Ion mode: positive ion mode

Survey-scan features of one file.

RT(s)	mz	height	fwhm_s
733	338.065	6.7e5	14
733	341.069	6.2e5	14
734	364.098	6.6e5	14
750	483.992	4.6e5	20
751	485.986	4.6e5	19
771	161.129	5.3e5	20
778	306.075	2.1e6	17
778	328.057	5.1e5	12
792	526.989	6.0e5	25
793	523.998	5.5e5	25
817	155.127	4.2e6	22
817	137.104	1.8e6	20
817	130.086	7.6e5	22
817	147.113	6.6e5	20
818	146.165	6.0e5	29
823	144.982	4.9e5	43
834	360.032	5.8e5	12
835	322.076	7.7e6	14
835	344.058	4.6e6	12
835	665.128	7.1e5	11
835	304.066	5.8e5	15
837	366.040	5.2e5	18
843	118.086	2.1e6	428
844	175.119	4.6e7	28
847	184.124	8.5e5	28
849	185.127	2.1e7	28
849	197.101	6.6e5	21
849	176.116	6.6e5	28
849	144.982	5.1e5	6
850	146.165	6.7e5	12
967	146.165	9.8e5	158
967	89.107	6.7e5	90
989	89.107	6.7e5	30
989	72.081	5.8e5	222
1015	144.982	1.2e6	224
1018	89.107	5.7e5	22
1037	171.149	6.5e5	61
1055	165.087	2.8e6	39
1059	135.076	7.3e5	33
1059	89.107	6.6e5	28
1071	89.107	6.1e5	16
1088	89.107	7.0e5	27
1096	171.149	7.2e5	126
1097	118.086	1.5e6	29
1097	146.165	1.5e6	66
1102	128.993	5.7e5	10
1104	128.914	7.7e5	6
1106	822.793	1.9e6	23
1106	884.793	1.3e6	25
1106	128.992	8.9e5	10
1106	811.802	7.6e5	17
1107	318.900	1.6e7	31
1107	526.883	3.9e6	31
1107	694.846	1.3e6	26
1107	769.810	7.4e5	22
1107	425.867	5.0e5	28
1109	274.910	6.2e7	31
1109	508.847	4.1e6	29
1109	592.829	3.5e6	26
1109	658.774	3.1e6	25
1109	844.773	8.2e5	22
1110	128.953	2.4e8	34
1110	234.917	7.9e7	31
1110	380.874	2.0e7	28
1110	446.846	1.4e7	26
1110	296.918	8.8e6	31
1110	486.839	8.5e6	26
1110	380.899	4.7e6	31
1110	548.865	3.6e6	28
1110	676.809	3.2e6	25
1110	252.928	3.2e6	32
1110	212.936	2.3e6	31
1110	906.775	1.9e6	23
1110	720.774	1.7e6	25
1110	782.774	1.5e6	25
1110	698.765	1.3e6	22
1110	760.792	1.2e6	23
1110	276.914	1.0e6	29
1110	358.918	9.4e5	32
1110	553.814	5.4e5	22
1110	950.738	5.2e5	20
1112	168.946	3.5e7	34
1112	340.881	3.2e7	29
1112	424.864	9.3e6	28
1112	636.792	3.5e6	25
1112	614.810	3.3e6	25
1112	592.803	2.8e6	25
1112	354.895	1.5e6	26
1112	928.758	1.1e6	23
1112	358.892	9.6e5	31
1112	826.738	9.5e5	22
1112	990.758	9.4e5	25
1112	727.819	7.0e5	22
1112	954.684	6.8e5	23
1112	780.801	6.2e5	25
1112	707.810	5.5e5	20
1113	314.902	3.9e6	29
1113	742.756	8.6e5	22
1113	581.838	5.5e5	23
1115	552.811	7.3e6	25
1115	128.949	1.7e6	32
1115	804.758	1.1e6	26
1115	665.819	7.8e5	17
1115	605.791	6.5e5	16
1115	612.837	6.1e5	15
1115	623.828	5.2e5	22
1116	402.882	9.8e6	31
1116	208.938	6.3e6	34
1116	486.864	6.1e6	28
1116	464.882	5.8e6	31
1116	570.846	4.7e6	26
1116	654.829	4.2e6	25
1116	530.829	3.6e6	25
1116	632.846	3.5e6	25
1116	716.828	3.2e6	25
1116	698.792	2.7e6	25
1116	738.811	2.3e6	23
1116	420.866	1.8e6	26
1116	800.811	1.8e6	25
1116	275.913	1.5e6	31
1116	764.737	1.4e6	23
1116	968.775	1.4e6	26
1116	610.864	1.4e6	26
1116	236.922	1.1e6	32
1116	685.828	8.2e5	17
1116	778.828	7.5e5	29
1116	696.819	7.3e5	19
1116	128.960	6.9e5	28
1116	853.793	6.4e5	22
1116	319.903	6.2e5	31
1116	674.837	5.9e5	19
1116	643.837	5.9e5	19
1116	895.784	5.6e5	20
1116	749.800	5.6e5	16
1116	875.774	4.8e5	22
1116	932.703	4.8e5	25
1118	130.958	1.5e6	6
1118	128.957	1.2e6	26
1118	864.783	5.6e5	19
1122	128.993	8.4e5	16
1122	128.916	4.8e5	18
1126	118.086	1.2e6	7
1126	274.935	5.6e5	10
1131	128.949	6.0e5	10
1137	72.081	4.6e5	18
1141	290.884	1.2e6	14
1141	356.855	5.6e5	12
1143	250.891	2.0e6	14
1144	144.928	1.0e7	17
1144	184.920	1.4e6	14
1147	266.865	1.2e6	12
1147	306.858	6.0e5	12
1149	78.956	1.4e6	22
1151	200.894	9.9e5	20
1154	160.901	9.0e6	11
1154	94.930	2.8e6	12
1154	282.839	1.0e6	20
1155	216.868	7.3e5	22
1158	298.813	8.5e5	26
1160	176.875	7.0e6	23
1160	94.930	2.8e6	19
1163	128.954	2.1e6	5
1163	78.956	1.1e6	8
1166	118.086	1.4e6	68
1172	128.954	6.3e5	6
1197	212.095	1.5e6	70
1197	72.081	5.7e5	22
